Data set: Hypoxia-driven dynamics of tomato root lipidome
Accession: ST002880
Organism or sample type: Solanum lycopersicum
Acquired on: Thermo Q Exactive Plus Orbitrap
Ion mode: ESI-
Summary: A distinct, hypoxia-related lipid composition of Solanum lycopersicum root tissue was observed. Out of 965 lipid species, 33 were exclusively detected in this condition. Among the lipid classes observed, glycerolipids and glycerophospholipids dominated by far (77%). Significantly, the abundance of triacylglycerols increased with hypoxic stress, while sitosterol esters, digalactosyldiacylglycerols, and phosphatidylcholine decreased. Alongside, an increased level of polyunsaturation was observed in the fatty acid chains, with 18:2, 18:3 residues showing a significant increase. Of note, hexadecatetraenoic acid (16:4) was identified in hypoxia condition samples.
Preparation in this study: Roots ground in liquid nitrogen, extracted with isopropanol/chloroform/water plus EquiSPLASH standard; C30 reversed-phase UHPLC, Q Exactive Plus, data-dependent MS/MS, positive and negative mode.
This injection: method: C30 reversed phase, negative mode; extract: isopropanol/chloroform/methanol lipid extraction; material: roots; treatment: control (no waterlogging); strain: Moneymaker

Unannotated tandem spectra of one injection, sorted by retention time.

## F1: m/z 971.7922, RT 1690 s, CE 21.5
peak_list <- data.frame(mass = c(396.5511, 367.3578, 212.4438, 110.4733, 97.2661, 69.8615),
  I = c(9, 41, 9, 10, 9, 100))

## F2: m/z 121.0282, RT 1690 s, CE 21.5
peak_list <- data.frame(mass = c(121.0282, 94.0282),
  I = c(100, 6))

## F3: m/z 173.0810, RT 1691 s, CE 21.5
peak_list <- data.frame(mass = c(173.0810, 156.8937, 155.0713, 136.8615, 129.8780, 129.0907, 129.0546, 127.1113, 115.9192, 112.9841, 111.0801, 99.9244, 78.9530, 59.0122),
  I = c(100, 5, 5, 3, 25, 4, 4, 3, 4, 11, 53, 4, 4, 7))

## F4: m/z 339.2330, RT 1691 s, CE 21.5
peak_list <- data.frame(mass = c(339.2329, 163.1114),
  I = c(100, 3))

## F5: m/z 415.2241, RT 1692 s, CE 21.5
peak_list <- data.frame(mass = c(411.3599, 248.0910, 112.9844, 109.1295, 70.9217, 70.9185, 70.9143),
  I = c(25, 18, 27, 20, 20, 28, 100))

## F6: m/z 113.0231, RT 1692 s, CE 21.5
peak_list <- data.frame(mass = c(68.9942, 59.0488),
  I = c(100, 2))

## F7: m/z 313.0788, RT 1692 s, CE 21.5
peak_list <- data.frame(mass = c(297.0461, 255.2325, 159.0174, 158.9741, 112.9839, 95.8548, 93.0000, 91.0206, 75.0072),
  I = c(6, 10, 2, 3, 6, 2, 2, 100, 58))

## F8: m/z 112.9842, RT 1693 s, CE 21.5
peak_list <- data.frame(mass = c(112.9842, 70.8586, 68.9942, 59.0488),
  I = c(10, 1, 100, 2))

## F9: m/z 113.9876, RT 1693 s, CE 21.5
peak_list <- data.frame(mass = c(113.9877, 97.9299, 69.9976, 68.9943, 65.9109, 59.0487, 57.0331),
  I = c(19, 4, 87, 100, 2, 3, 2))

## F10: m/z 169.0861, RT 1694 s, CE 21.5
peak_list <- data.frame(mass = c(169.0860, 134.8640, 132.8670, 126.0997, 125.0959, 125.0594, 97.0645, 90.1042, 86.1227, 71.0486),
  I = c(37, 12, 3, 3, 100, 6, 6, 2, 3, 6))

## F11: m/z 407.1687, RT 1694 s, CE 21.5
peak_list <- data.frame(mass = c(232.9271, 116.1318, 112.9842, 68.9943),
  I = c(3, 3, 100, 6))

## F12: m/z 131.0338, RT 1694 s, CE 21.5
peak_list <- data.frame(mass = c(131.0337, 113.9246, 111.9677, 99.9241, 87.0437, 85.0644),
  I = c(40, 31, 10, 15, 100, 40))

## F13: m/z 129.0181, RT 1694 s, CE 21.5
peak_list <- data.frame(mass = c(129.0176, 101.0234, 85.0280),
  I = c(51, 28, 100))

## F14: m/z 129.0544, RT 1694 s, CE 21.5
peak_list <- data.frame(mass = c(129.0541, 101.0228, 85.0280, 73.9099, 54.9153),
  I = c(45, 31, 100, 21, 22))

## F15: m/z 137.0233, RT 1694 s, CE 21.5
peak_list <- data.frame(mass = c(137.0231, 119.0779, 108.0204, 93.0443, 93.0332),
  I = c(100, 10, 16, 14, 89))

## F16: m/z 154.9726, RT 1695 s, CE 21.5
peak_list <- data.frame(mass = c(154.9724, 113.9877, 112.9842, 111.0803, 101.0370, 68.9942, 60.9856, 58.9900),
  I = c(2, 1, 100, 1, 2, 18, 28, 12))

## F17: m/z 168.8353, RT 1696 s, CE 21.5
peak_list <- data.frame(mass = c(168.8352, 166.0210, 134.8648, 125.0958, 125.0593, 123.0801, 107.0402, 97.0645, 97.0276, 83.0488, 71.0486),
  I = c(100, 2, 5, 75, 9, 3, 2, 4, 2, 2, 7))

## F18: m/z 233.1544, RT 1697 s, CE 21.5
peak_list <- data.frame(mass = c(233.1530, 201.9408, 201.8622, 200.9395, 188.9415, 159.8927, 157.8842, 144.9501, 138.9988, 137.0029, 117.9266, 112.9841, 83.0484, 70.9722),
  I = c(100, 5, 2, 5, 8, 1, 2, 2, 25, 1, 2, 10, 2, 5))

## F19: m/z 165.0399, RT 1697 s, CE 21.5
peak_list <- data.frame(mass = c(165.0401, 149.0083, 121.0646, 121.0283),
  I = c(70, 100, 13, 77))

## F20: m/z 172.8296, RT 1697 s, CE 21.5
peak_list <- data.frame(mass = c(172.8298, 156.8936, 129.8779, 129.0907, 129.0544, 128.8803, 127.1117, 112.9841, 111.0801, 101.0220, 78.9532, 76.9573, 59.0908, 59.0122),
  I = c(100, 2, 5, 2, 4, 3, 3, 10, 36, 2, 2, 3, 2, 4))

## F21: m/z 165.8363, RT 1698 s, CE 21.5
peak_list <- data.frame(mass = c(165.8363, 150.0089, 149.0084, 122.0599, 122.0316, 122.0239, 116.9271, 115.0557),
  I = c(100, 2, 3, 4, 3, 2, 2, 2))

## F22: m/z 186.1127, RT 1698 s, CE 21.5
peak_list <- data.frame(mass = c(186.1127, 158.8920, 142.8971, 142.0942, 141.9043, 139.8883, 125.0959, 115.9193, 103.9870, 71.0220, 57.9741),
  I = c(100, 30, 22, 2, 5, 3, 60, 5, 2, 7, 4))

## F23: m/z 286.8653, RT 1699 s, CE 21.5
peak_list <- data.frame(mass = c(255.8741, 254.8752, 254.8545, 252.0484, 208.1155, 160.8875, 143.0685, 112.9842, 86.9635, 71.0070, 71.0033),
  I = c(4, 100, 2, 3, 3, 11, 2, 19, 3, 5, 14))

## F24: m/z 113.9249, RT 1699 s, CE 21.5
peak_list <- data.frame(mass = c(113.9248, 101.8771, 97.9298, 81.9280, 80.1103, 70.0279, 69.9976, 68.9942, 59.0486, 57.0329),
  I = c(39, 2, 5, 2, 2, 2, 85, 100, 6, 4))

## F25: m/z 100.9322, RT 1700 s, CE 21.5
peak_list <- data.frame(mass = c(100.9321, 79.0920, 57.0331, 53.9860),
  I = c(100, 1, 2, 1))

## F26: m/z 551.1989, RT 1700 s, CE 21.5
peak_list <- data.frame(mass = c(112.9842, 68.9942),
  I = c(100, 10))

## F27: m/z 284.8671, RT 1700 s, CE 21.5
peak_list <- data.frame(mass = c(252.8981, 252.8770, 249.8614, 234.9317, 223.0280, 158.8893, 145.9461, 125.0916, 112.9841, 71.0732, 67.9146),
  I = c(2, 100, 2, 2, 4, 16, 2, 2, 13, 8, 2))

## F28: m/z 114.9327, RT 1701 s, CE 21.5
peak_list <- data.frame(mass = c(114.9328, 99.9304, 99.9244, 97.9298, 68.9943, 62.0261),
  I = c(100, 6, 45, 10, 52, 3))

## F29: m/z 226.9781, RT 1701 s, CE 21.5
peak_list <- data.frame(mass = c(112.9842, 68.9942),
  I = c(100, 7))

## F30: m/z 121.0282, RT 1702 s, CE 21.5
peak_list <- data.frame(mass = c(121.0282, 94.0286, 62.9289),
  I = c(100, 3, 2))

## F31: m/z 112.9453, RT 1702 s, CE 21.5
peak_list <- data.frame(mass = c(68.9942, 59.0488),
  I = c(100, 2))

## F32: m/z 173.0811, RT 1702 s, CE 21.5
peak_list <- data.frame(mass = c(173.0811, 155.8859, 129.8779, 129.0905, 129.0541, 127.1111, 112.9842, 111.0802, 99.9242, 78.9531, 76.9573, 71.0374, 71.0331, 59.0121),
  I = c(100, 5, 19, 8, 5, 4, 11, 57, 5, 7, 6, 6, 10, 6))

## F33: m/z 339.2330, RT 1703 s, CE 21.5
peak_list <- data.frame(mass = c(339.2329, 163.1114),
  I = c(100, 4))

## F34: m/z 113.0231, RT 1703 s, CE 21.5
peak_list <- data.frame(mass = c(68.9942, 59.0487),
  I = c(100, 2))

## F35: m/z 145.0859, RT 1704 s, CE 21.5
peak_list <- data.frame(mass = c(145.0858, 116.9270, 116.9195, 115.9194, 101.9325, 101.0593, 100.9321, 99.9243, 99.0801, 87.9362, 83.0487, 52.0713),
  I = c(8, 4, 9, 100, 4, 19, 35, 7, 7, 1, 14, 1))

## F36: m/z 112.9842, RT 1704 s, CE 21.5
peak_list <- data.frame(mass = c(112.9842, 68.9942, 59.0487),
  I = c(10, 100, 2))

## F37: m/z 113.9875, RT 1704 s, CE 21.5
peak_list <- data.frame(mass = c(113.9876, 97.9299, 69.9976, 68.9942, 59.0486, 57.0331),
  I = c(17, 5, 78, 100, 6, 2))

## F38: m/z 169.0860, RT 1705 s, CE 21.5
peak_list <- data.frame(mass = c(169.0859, 153.0038, 134.8642, 132.8671, 125.0959, 125.0592, 123.0800, 97.0643, 71.0485),
  I = c(44, 3, 13, 5, 100, 6, 5, 4, 8))

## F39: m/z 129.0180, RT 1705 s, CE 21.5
peak_list <- data.frame(mass = c(129.0179, 101.0229, 85.0281, 61.9868),
  I = c(92, 45, 100, 33))

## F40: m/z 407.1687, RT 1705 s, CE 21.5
peak_list <- data.frame(mass = c(294.8977, 112.9842, 68.9943, 50.9015),
  I = c(3, 100, 5, 2))

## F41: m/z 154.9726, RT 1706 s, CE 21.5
peak_list <- data.frame(mass = c(154.9728, 112.9842, 101.0369, 68.9942, 60.9856, 58.9900),
  I = c(2, 100, 3, 18, 26, 11))

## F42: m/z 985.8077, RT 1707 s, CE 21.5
peak_list <- data.frame(mass = c(647.1857, 619.6777, 428.4378, 381.3732, 352.2699, 334.0722, 272.9058),
  I = c(88, 87, 79, 100, 75, 87, 75))

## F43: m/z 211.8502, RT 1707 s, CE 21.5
peak_list <- data.frame(mass = c(211.8482, 180.8583, 179.8584, 176.8803, 167.1072, 158.9306, 118.9227, 112.9838),
  I = c(15, 46, 100, 2, 3, 1, 10, 2))

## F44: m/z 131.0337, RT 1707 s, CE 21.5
peak_list <- data.frame(mass = c(131.0336, 113.9246, 99.9241, 87.0437, 85.0644, 68.9878, 68.9836),
  I = c(21, 28, 9, 44, 11, 34, 100))

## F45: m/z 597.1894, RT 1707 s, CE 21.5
peak_list <- data.frame(mass = c(158.9745, 115.9193, 112.9843, 100.9321),
  I = c(100, 37, 11, 14))

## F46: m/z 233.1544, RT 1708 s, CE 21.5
peak_list <- data.frame(mass = c(233.1528, 201.9399, 201.8793, 201.8625, 200.9393, 200.8640, 188.9414, 176.9414, 159.8919, 145.9214, 138.9988, 137.0020, 112.9843, 83.0484),
  I = c(100, 5, 2, 2, 7, 3, 7, 1, 2, 1, 26, 2, 10, 1))

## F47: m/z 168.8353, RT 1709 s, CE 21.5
peak_list <- data.frame(mass = c(168.8353, 134.8639, 127.9829, 125.0958, 125.0597, 123.0805, 97.0645, 85.0415, 71.0486, 69.0329),
  I = c(100, 7, 3, 92, 7, 4, 4, 2, 7, 3))

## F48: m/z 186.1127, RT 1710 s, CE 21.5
peak_list <- data.frame(mass = c(186.1127, 158.8920, 142.8971, 142.0943, 139.8885, 125.0958, 115.9189, 112.9844, 100.9447, 99.9242, 84.9294, 68.9186, 57.9742),
  I = c(100, 46, 26, 3, 3, 51, 3, 3, 2, 2, 2, 2, 5))

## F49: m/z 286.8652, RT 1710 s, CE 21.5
peak_list <- data.frame(mass = c(254.8753, 160.8879, 112.9842, 82.9459, 50.9073),
  I = c(100, 12, 30, 3, 3))

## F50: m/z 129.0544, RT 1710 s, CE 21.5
peak_list <- data.frame(mass = c(129.0549, 113.0088, 99.9240, 86.9245, 85.0279, 76.9536, 71.0202, 61.9866),
  I = c(24, 17, 30, 16, 89, 18, 100, 30))

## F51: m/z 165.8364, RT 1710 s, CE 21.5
peak_list <- data.frame(mass = c(165.8363, 150.0087, 149.0084, 122.0234, 116.9272, 99.1083, 71.0059, 71.0018),
  I = c(100, 2, 8, 2, 2, 2, 4, 5))

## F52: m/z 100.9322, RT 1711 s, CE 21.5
peak_list <- data.frame(mass = c(100.9321, 64.9610),
  I = c(100, 1))

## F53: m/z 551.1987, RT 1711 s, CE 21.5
peak_list <- data.frame(mass = c(112.9842, 68.9942),
  I = c(100, 11))

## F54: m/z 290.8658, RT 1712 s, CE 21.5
peak_list <- data.frame(mass = c(290.8660, 258.9044, 258.8756, 164.8880, 112.9843),
  I = c(3, 2, 100, 10, 4))

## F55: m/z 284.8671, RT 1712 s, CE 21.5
peak_list <- data.frame(mass = c(252.8770, 239.0593, 158.8896, 112.9843, 71.0731),
  I = c(100, 2, 12, 11, 7))

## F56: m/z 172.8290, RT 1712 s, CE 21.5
peak_list <- data.frame(mass = c(172.8298, 155.8866, 129.8777, 129.0907, 129.0547, 128.8803, 127.1114, 113.0876, 112.9841, 111.0802, 111.0433, 78.9530, 76.9573, 59.0123),
  I = c(100, 2, 8, 6, 3, 2, 2, 2, 15, 44, 2, 6, 4, 6))

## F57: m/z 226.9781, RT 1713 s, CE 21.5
peak_list <- data.frame(mass = c(112.9842, 68.9942),
  I = c(100, 7))

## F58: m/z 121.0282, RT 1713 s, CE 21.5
peak_list <- data.frame(mass = c(121.0282, 94.0284, 61.9868),
  I = c(100, 7, 2))

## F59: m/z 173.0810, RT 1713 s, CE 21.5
peak_list <- data.frame(mass = c(173.0810, 129.8781, 129.0539, 127.1121, 116.9275, 112.9844, 111.0801, 99.9244, 78.9531, 76.9571, 70.9189, 70.9146, 61.9869, 59.0122),
  I = c(100, 15, 4, 4, 4, 15, 55, 5, 8, 5, 7, 7, 4, 7))

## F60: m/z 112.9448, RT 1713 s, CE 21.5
peak_list <- data.frame(mass = c(68.9942, 59.0487),
  I = c(100, 2))

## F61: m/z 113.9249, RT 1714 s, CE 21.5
peak_list <- data.frame(mass = c(113.9249, 97.9297, 70.0283, 69.9976, 68.9942, 59.0487, 57.0329),
  I = c(36, 5, 2, 86, 100, 5, 4))

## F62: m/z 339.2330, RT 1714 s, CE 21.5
peak_list <- data.frame(mass = c(339.2329, 163.1115),
  I = c(100, 4))

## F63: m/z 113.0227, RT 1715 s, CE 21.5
peak_list <- data.frame(mass = c(68.9942, 59.0487),
  I = c(100, 2))

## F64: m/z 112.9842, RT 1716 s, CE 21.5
peak_list <- data.frame(mass = c(112.9842, 68.9942, 59.0487),
  I = c(9, 100, 2))

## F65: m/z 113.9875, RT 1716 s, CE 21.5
peak_list <- data.frame(mass = c(113.9876, 111.0034, 97.9299, 72.9632, 71.0124, 70.0284, 69.9976, 68.9942, 59.0489, 57.0330),
  I = c(21, 2, 6, 2, 2, 2, 88, 100, 4, 3))

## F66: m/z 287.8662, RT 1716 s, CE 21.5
peak_list <- data.frame(mass = c(287.8664, 264.1877, 256.8739, 255.8961, 255.8761, 252.0855, 161.8884, 112.9840, 110.1243, 78.0655),
  I = c(2, 1, 3, 2, 100, 1, 10, 2, 2, 1))

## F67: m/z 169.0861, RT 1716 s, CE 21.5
peak_list <- data.frame(mass = c(169.0861, 134.8638, 132.8665, 125.0958, 125.0593, 97.0645, 71.0487, 66.8988, 57.9780),
  I = c(37, 17, 5, 100, 14, 6, 8, 3, 3))

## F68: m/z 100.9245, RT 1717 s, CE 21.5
peak_list <- data.frame(mass = c(100.9245, 57.0331),
  I = c(100, 4))

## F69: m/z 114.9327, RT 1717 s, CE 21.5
peak_list <- data.frame(mass = c(114.9327, 99.9243, 97.9299, 71.0122, 69.9977, 68.9942),
  I = c(100, 50, 13, 5, 3, 49))

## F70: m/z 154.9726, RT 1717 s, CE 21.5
peak_list <- data.frame(mass = c(154.9727, 112.9842, 101.0369, 68.9942, 60.9856, 58.9899),
  I = c(2, 100, 2, 19, 27, 11))

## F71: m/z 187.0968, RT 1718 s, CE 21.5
peak_list <- data.frame(mass = c(187.0968, 159.8928, 158.8919, 143.8978, 142.8970, 126.0994, 125.0958, 125.0593, 116.9272, 115.9193, 100.9321, 99.9242, 59.0123, 57.9741),
  I = c(100, 52, 40, 39, 24, 4, 56, 2, 2, 4, 2, 6, 2, 2))

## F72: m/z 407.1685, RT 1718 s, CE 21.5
peak_list <- data.frame(mass = c(268.2421, 221.0208, 112.9842, 68.9942, 53.9059),
  I = c(3, 3, 100, 5, 2))

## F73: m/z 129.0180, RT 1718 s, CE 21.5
peak_list <- data.frame(mass = c(129.0179, 107.1347, 99.9245, 96.0168, 85.0281, 61.9868, 50.9249),
  I = c(43, 24, 25, 19, 100, 62, 18))

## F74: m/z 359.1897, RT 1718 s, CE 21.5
peak_list <- data.frame(mass = c(295.1819, 233.1651, 112.9841, 91.0203),
  I = c(38, 61, 100, 29))

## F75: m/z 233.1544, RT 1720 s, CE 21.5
peak_list <- data.frame(mass = c(233.1524, 201.9402, 201.8640, 200.9388, 200.8654, 188.9421, 176.9414, 159.0652, 157.8839, 144.9512, 138.9988, 137.0028, 112.9841, 83.0484),
  I = c(100, 6, 2, 6, 3, 8, 2, 2, 2, 2, 32, 2, 14, 2))

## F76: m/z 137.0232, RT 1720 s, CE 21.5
peak_list <- data.frame(mass = c(137.0234, 115.9320, 108.0200, 93.0330, 52.9355),
  I = c(100, 8, 18, 82, 9))

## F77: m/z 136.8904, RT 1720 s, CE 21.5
peak_list <- data.frame(mass = c(136.8905, 93.0441, 93.0332, 61.9670),
  I = c(100, 6, 36, 4))

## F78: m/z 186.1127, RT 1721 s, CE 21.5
peak_list <- data.frame(mass = c(186.1127, 169.0855, 158.8919, 142.8968, 142.0951, 141.9038, 139.8883, 127.8878, 125.0958, 115.9191, 112.9845, 99.9242, 97.9133, 57.9742),
  I = c(100, 2, 34, 23, 2, 2, 3, 3, 58, 4, 2, 3, 2, 3))

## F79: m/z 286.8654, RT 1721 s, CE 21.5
peak_list <- data.frame(mass = c(254.8753, 254.8544, 223.1058, 160.8878, 135.0772, 112.9842),
  I = c(100, 2, 3, 9, 3, 24))

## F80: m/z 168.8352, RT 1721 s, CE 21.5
peak_list <- data.frame(mass = c(168.8353, 134.8943, 134.8640, 125.0958, 125.0597, 123.0805, 101.0224, 97.0644, 82.9599, 71.0487, 70.9568, 59.0206),
  I = c(100, 3, 5, 78, 7, 3, 2, 4, 3, 10, 10, 2))

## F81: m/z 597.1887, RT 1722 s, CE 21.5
peak_list <- data.frame(mass = c(584.5801, 388.6704, 327.2675, 200.8901, 158.9744, 115.9194, 112.9844, 100.9323, 91.0206, 70.9853, 60.9834),
  I = c(3, 3, 3, 4, 100, 45, 12, 14, 4, 18, 3))

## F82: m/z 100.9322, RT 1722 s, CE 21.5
peak_list <- data.frame(mass = c(100.9322, 69.0426, 69.0384, 57.0330),
  I = c(100, 24, 7, 2))

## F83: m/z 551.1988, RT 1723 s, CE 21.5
peak_list <- data.frame(mass = c(112.9842, 68.9942),
  I = c(100, 11))

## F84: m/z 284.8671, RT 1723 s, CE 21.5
peak_list <- data.frame(mass = c(284.8680, 281.1474, 276.9215, 252.8770, 252.8379, 239.7497, 223.0293, 176.0960, 158.8891, 112.9841, 57.0853),
  I = c(3, 1, 2, 100, 2, 2, 3, 2, 9, 9, 1))

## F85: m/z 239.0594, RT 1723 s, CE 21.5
peak_list <- data.frame(mass = c(223.0505, 223.0280, 216.0117, 207.8779, 206.9420, 206.8976, 195.1384, 167.0360, 164.8944, 163.8869, 112.9842, 102.9555, 70.9264, 70.9222),
  I = c(4, 100, 4, 6, 23, 6, 30, 4, 5, 6, 5, 4, 5, 13))

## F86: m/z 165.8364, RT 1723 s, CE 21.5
peak_list <- data.frame(mass = c(165.8364, 150.0083, 112.9472, 99.8675),
  I = c(100, 3, 2, 2))

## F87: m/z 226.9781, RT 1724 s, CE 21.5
peak_list <- data.frame(mass = c(112.9842, 68.9942),
  I = c(100, 7))

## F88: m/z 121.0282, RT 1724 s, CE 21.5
peak_list <- data.frame(mass = c(121.0282, 94.0283, 93.0877, 85.0481),
  I = c(100, 2, 2, 2))

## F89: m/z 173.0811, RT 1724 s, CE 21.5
peak_list <- data.frame(mass = c(173.0812, 156.8934, 129.8779, 129.0907, 129.0544, 127.1116, 115.9195, 112.9844, 111.0802, 99.9243, 78.9529, 76.9574, 61.9869, 59.0122),
  I = c(100, 3, 17, 3, 4, 5, 6, 15, 63, 4, 10, 5, 4, 9))

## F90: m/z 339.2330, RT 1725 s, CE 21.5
peak_list <- data.frame(mass = c(339.2329, 163.1114),
  I = c(100, 4))

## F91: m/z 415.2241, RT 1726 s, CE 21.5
peak_list <- data.frame(mass = c(376.2935, 337.9960, 215.1965, 112.9846),
  I = c(77, 99, 70, 100))
